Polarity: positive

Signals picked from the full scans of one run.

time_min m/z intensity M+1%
6.45 426.359 4.2e5 20
6.46 544.339 2.0e6 22
6.46 606.307 1.3e5 22
6.46 272.666 8.4e4 39
6.47 522.362 6.6e6 -
6.47 523.361 3.9e6 17
6.47 522.589 9.6e5 16
6.47 522.883 2.5e5 -
6.47 523.885 1.7e5 -
6.47 523.777 1.4e5 -
6.47 625.456 1.0e5 25
6.47 524.025 1.0e5 -
6.47 524.160 5.4e4 -
6.47 802.000 4.7e4 88
6.47 280.657 1.1e6 23
6.47 541.329 4.0e5 49
6.47 522.767 3.3e5 -
6.47 504.344 1.6e5 21
6.47 560.312 1.2e5 -
6.48 438.301 3.4e6 21
6.48 499.302 2.6e5 46
6.48 438.511 1.9e5 19
6.48 438.678 7.1e4 33
6.48 997.586 5.6e4 46
6.48 266.284 4.6e4 20
6.48 482.360 4.3e5 19
6.48 460.281 2.0e5 16
6.48 433.202 7.9e4 17
6.48 485.265 7.1e4 -
6.49 238.627 1.3e5 22
6.49 476.247 6.8e4 18
6.50 502.319 7.3e4 19
6.52 572.373 1.5e5 23
6.52 594.352 4.4e4 26
6.55 383.205 2.5e5 15
6.57 510.354 8.3e4 21
6.62 464.315 1.9e6 20
6.62 486.293 1.1e5 18
6.62 464.531 9.1e4 11
6.62 251.636 8.4e4 23
6.62 459.218 8.1e4 17
6.62 358.367 6.3e4 20
6.62 502.260 5.8e4 20
6.63 530.358 4.4e4 24
6.63 508.378 2.0e5 21
6.64 570.353 1.9e5 23
6.64 506.356 8.5e4 23
6.64 548.369 6.9e5 22
6.64 293.662 8.3e4 27
6.65 468.310 8.0e4 18
6.68 510.355 4.3e5 20
6.68 274.656 5.3e4 25
6.70 371.274 4.4e4 27
6.71 327.252 5.2e5 13
6.71 283.223 2.1e5 13
6.71 305.269 5.0e4 16
6.74 452.313 1.1e5 18
6.77 125.987 9.5e4 -
6.80 490.328 5.9e4 24
6.80 536.371 5.1e4 -
6.82 214.088 4.3e4 -
6.84 657.381 9.8e4 26
6.85 428.373 4.3e5 20
6.85 452.313 1.5e5 17
6.88 482.323 1.2e5 20
6.88 341.305 8.8e4 17
6.89 454.387 6.8e4 22
6.90 524.372 2.9e5 20
6.90 546.353 5.8e4 21
6.96 124.086 5.6e4 -
7.00 425.215 2.3e5 16
7.00 782.565 1.4e5 38
7.00 725.556 8.1e4 37
7.00 808.581 4.6e4 -
7.02 504.307 7.6e5 18
7.02 260.641 2.3e5 24
7.02 501.298 1.4e5 44
7.02 520.273 1.3e5 19
7.02 477.230 9.0e4 18
7.03 482.328 4.1e6 34
7.03 464.315 5.5e5 18
7.03 341.307 3.9e5 17
7.03 482.550 2.9e5 21
7.03 482.725 1.2e5 -
7.03 482.834 9.0e4 47
7.03 963.638 4.5e4 48
7.04 524.376 5.3e6 -
7.04 522.322 2.4e5 48
7.05 525.376 3.3e6 20
7.05 524.603 8.0e5 20
7.05 524.902 2.6e5 -
7.05 525.901 1.8e5 -
7.05 506.359 1.2e5 23
7.05 526.044 1.1e5 -
7.05 526.178 5.8e4 -
7.06 281.666 6.3e5 24
7.06 524.785 2.9e5 50
7.06 543.344 2.8e5 48
7.06 627.472 1.1e5 27
7.06 546.353 2.8e6 23
7.06 608.324 9.2e4 24
7.07 562.328 1.5e5 23
7.07 546.593 1.2e5 8
7.07 487.280 1.1e5 20
7.09 104.107 1.0e5 5
7.12 125.987 4.5e4 -
7.13 508.341 2.0e5 20
7.14 425.266 5.9e4 22
7.14 184.113 4.3e4 20
7.14 403.285 4.3e4 20
7.15 550.388 9.6e5 23
7.15 572.368 1.7e5 23
7.15 311.258 6.5e4 17
7.15 237.222 4.6e4 15
7.15 413.221 4.2e4 22
7.15 294.673 5.5e4 33
7.20 341.178 4.5e4 19
7.21 303.232 2.1e5 17
7.22 735.417 1.4e5 36
7.22 488.312 4.5e5 16
7.22 252.643 8.3e4 23
7.22 294.315 5.4e4 19
7.22 504.280 5.3e4 20
7.23 466.332 3.5e6 27
7.23 466.549 2.1e5 17
7.23 725.555 1.1e5 -
7.23 466.721 7.9e4 -
7.23 337.274 5.5e4 19
7.23 466.832 4.9e4 -
7.24 508.376 1.3e5 20
7.24 456.404 5.5e4 25
7.25 510.391 1.6e5 20
7.25 532.380 7.7e4 24
7.27 526.314 5.1e4 24
7.28 279.233 1.1e5 16
7.30 576.410 5.6e4 -
7.31 492.345 2.4e5 -
7.31 493.341 4.4e4 20
7.33 337.274 1.7e5 17
7.33 263.237 1.6e5 15
7.33 197.121 9.6e4 19
7.33 355.286 7.7e4 20
7.33 245.227 7.6e4 17
7.33 439.237 6.6e4 22
7.33 374.259 4.7e4 43
7.33 377.265 1.2e5 17
7.46 329.247 1.1e6 17
7.46 367.194 1.4e5 16
7.46 373.210 8.9e4 18
7.46 311.236 6.6e4 19
7.46 385.167 6.1e4 22
7.51 84.959 7.6e5 -
7.54 219.210 4.3e4 17
7.54 237.222 1.5e5 15
7.55 742.501 1.1e5 37
7.56 735.397 3.5e5 34
7.56 714.468 2.2e5 37
7.56 473.193 1.6e5 20
7.56 307.131 5.3e4 15
7.56 719.422 2.7e6 39
7.56 719.696 1.1e5 20
7.58 305.251 4.6e6 20
7.58 782.565 1.9e6 42
7.58 725.554 6.5e5 32
7.58 808.579 5.9e5 -
7.58 287.239 5.3e5 15
7.58 804.549 4.5e5 38
7.58 717.407 4.2e5 35
7.58 786.598 3.0e5 36
7.58 727.568 2.4e5 27
7.58 361.167 1.7e5 20
7.58 269.227 1.7e5 -
7.58 343.196 1.6e5 16
7.58 780.550 1.5e5 33
7.58 349.211 1.4e5 16
7.58 830.561 1.2e5 37
7.58 305.566 9.6e4 28
7.58 828.547 9.1e4 40
7.58 221.154 8.9e4 13
7.58 832.576 7.3e4 -
7.58 778.533 7.3e4 36
7.58 768.574 5.0e4 29
7.58 235.169 4.2e4 19
7.59 760.582 1.1e6 36
7.59 782.849 6.5e4 9
7.59 703.572 6.0e5 33
7.59 705.587 2.0e5 29
7.59 734.567 6.0e4 -
7.61 368.426 1.9e5 22
7.61 313.276 1.1e5 17
7.66 331.266 3.7e5 17
7.68 263.237 6.9e5 15
7.68 245.227 1.9e5 16
7.68 281.250 4.5e4 -
7.69 782.565 2.4e6 40
7.69 725.554 8.6e5 34
7.69 808.579 7.3e5 39
7.69 804.549 7.1e5 40
7.69 727.568 3.0e5 28
7.69 830.562 2.0e5 37
7.69 756.551 1.9e5 34
7.69 780.550 1.9e5 37
7.69 337.169 1.6e5 18
7.69 828.547 1.2e5 40
7.69 778.534 9.7e4 36
7.69 832.578 9.2e4 29
7.69 782.851 8.7e4 11
7.69 768.575 6.0e4 31
7.69 834.592 4.7e4 33
7.69 752.519 4.7e4 31
7.69 754.536 4.5e4 28
7.69 850.547 4.3e4 38
7.71 265.253 8.0e4 16
7.72 339.291 2.3e5 18
7.72 357.302 1.2e5 19
7.73 313.276 2.4e5 15
7.74 439.303 6.1e4 19
7.79 282.222 3.1e5 16
7.80 552.402 4.9e4 23
7.82 339.291 3.0e5 17
7.82 357.302 1.8e5 18
7.82 265.253 1.1e5 17
7.83 379.283 1.0e5 17
7.83 536.370 5.0e4 -
7.85 307.264 1.8e5 17
7.85 363.182 4.6e4 20
7.86 196.171 2.1e5 11
7.86 198.185 7.6e4 12
7.93 139.989 1.0e5 -
7.98 494.361 2.8e5 20
7.98 516.344 7.7e4 22
8.01 279.095 5.7e4 -
8.01 333.280 9.3e4 19
8.01 542.357 4.6e4 25
8.02 520.377 1.5e5 23
8.02 406.330 8.7e4 20
8.02 338.342 7.7e4 20
8.14 782.567 3.0e6 45
8.14 804.549 1.4e6 40
8.14 808.582 1.1e6 35
8.14 725.554 9.8e5 32
8.14 806.564 6.5e5 30
8.14 780.551 4.3e5 36
8.14 727.572 4.0e5 27
8.14 830.565 3.3e5 37
8.14 756.551 2.9e5 33
8.14 754.537 1.4e5 35
8.14 782.851 1.2e5 15
8.14 828.550 1.2e5 37
8.14 832.578 1.2e5 28
8.14 778.534 1.2e5 34
8.14 766.553 8.8e4 33
8.14 768.575 7.8e4 32
8.14 723.533 6.0e4 -
8.14 834.593 5.8e4 30
8.14 788.563 5.0e4 37
8.14 493.312 4.9e4 23
8.14 265.253 4.4e4 17
8.14 537.340 4.3e4 27
8.14 804.839 4.3e4 6
8.47 732.554 4.6e4 34
8.51 304.303 4.6e4 -
8.52 758.567 1.6e5 -
8.53 759.571 6.0e4 -
8.59 413.266 2.9e5 18
8.59 391.284 4.6e4 23
8.75 338.342 2.5e5 18
9.00 279.097 5.4e4 19
10.20 429.373 6.5e4 38
10.50 279.095 4.8e4 -
10.58 144.984 1.9e6 3
10.58 103.956 1.1e6 1
10.58 124.088 3.4e5 -
10.58 537.341 7.6e4 25
10.58 493.312 7.5e4 24
10.58 449.288 6.5e4 21
10.58 581.367 6.3e4 28
10.58 405.261 4.7e4 20
10.58 625.392 4.3e4 31
10.59 725.554 1.4e6 39
10.59 808.582 1.3e6 36
10.59 850.552 8.6e5 34
10.59 798.540 3.2e5 29
10.59 876.569 2.5e5 35
10.59 848.540 1.8e5 37
10.59 782.850 1.5e5 -
10.59 824.549 1.4e5 28
10.59 878.581 1.2e5 29
10.59 804.549 1.2e5 32
10.59 741.534 5.8e4 -
10.59 828.551 5.6e4 -
10.59 723.494 5.1e4 -
10.59 783.072 4.6e4 -
10.59 826.561 4.3e4 -
10.60 782.566 3.5e6 44
10.60 780.551 1.2e6 38
10.60 810.596 7.9e5 29
10.60 806.566 3.3e5 36
10.60 756.551 2.7e5 -
10.60 834.594 1.4e5 27
10.60 832.580 1.3e5 34
10.60 754.539 1.0e5 35
10.60 794.587 8.9e4 25
10.60 836.606 7.1e4 33
10.60 214.918 2.6e5 -
10.60 778.552 8.6e4 -
10.60 779.557 6.9e4 49
10.60 703.844 6.6e4 -
10.60 792.561 6.2e4 -
10.60 844.530 5.8e4 32
10.60 761.082 5.5e4 -
10.60 344.875 4.6e4 -
10.60 239.966 4.3e4 -
10.61 760.586 8.4e6 35
10.61 758.567 3.4e6 37
10.61 786.599 2.8e6 36
10.61 703.572 2.3e6 35
10.61 788.615 1.3e6 29
10.61 734.567 5.1e5 29
10.61 746.594 3.9e5 37
10.61 399.769 3.5e5 40
10.61 760.863 3.2e5 12
10.61 752.555 3.1e5 25
10.61 744.572 3.1e5 -
10.61 371.267 2.7e5 42
10.61 478.330 2.7e5 21
10.61 732.554 2.2e5 25
10.61 772.608 1.8e5 37
10.61 398.762 1.5e5 44
10.61 724.518 1.2e5 -
10.61 814.632 1.2e5 42
10.61 412.778 1.2e5 43
10.61 758.849 1.0e5 8
10.61 750.535 9.4e4 46
10.61 184.073 8.9e4 -
10.61 718.561 8.7e4 42
10.61 745.588 8.2e4 -
10.61 504.344 7.8e4 26
10.61 796.618 7.5e4 38
10.61 776.555 7.3e4 45
10.61 603.533 7.2e4 40
10.61 770.607 7.1e4 41
10.61 813.680 6.7e4 -
10.61 720.577 6.2e4 -
10.61 413.785 6.0e4 43
10.61 786.881 6.0e4 -
10.61 506.358 5.6e4 28
10.61 395.759 5.4e4 40
10.61 769.549 5.4e4 -
10.61 721.584 5.3e4 -
10.61 577.518 4.9e4 39
10.61 319.194 4.8e4 19
10.61 627.534 4.7e4 47
10.61 702.541 4.4e4 -
10.61 321.210 4.3e4 -
10.61 230.889 4.4e4 -
10.62 139.988 2.4e5 -
10.62 141.984 9.2e4 -
10.63 137.988 7.8e4 15
10.64 124.088 5.9e4 -
10.64 96.961 5.4e4 -
10.64 172.957 4.7e4 -
10.64 230.141 4.3e4 -
10.64 142.976 4.6e4 -
10.67 128.951 2.1e5 -
10.69 158.963 8.8e4 -
10.69 125.987 2.4e5 -
10.71 97.992 6.9e4 -
10.72 130.967 3.2e5 -
10.91 113.964 4.4e5 -
10.92 154.990 7.3e4 -
11.00 214.919 1.0e6 4
11.00 84.960 8.9e5 -
11.00 232.930 9.9e4 -
11.01 141.960 3.4e5 -
11.01 182.985 4.3e4 -
11.50 214.919 1.0e6 4
11.50 84.960 9.6e5 1
11.50 298.044 1.1e5 -
11.50 238.886 1.0e5 -
11.50 279.096 6.3e4 -
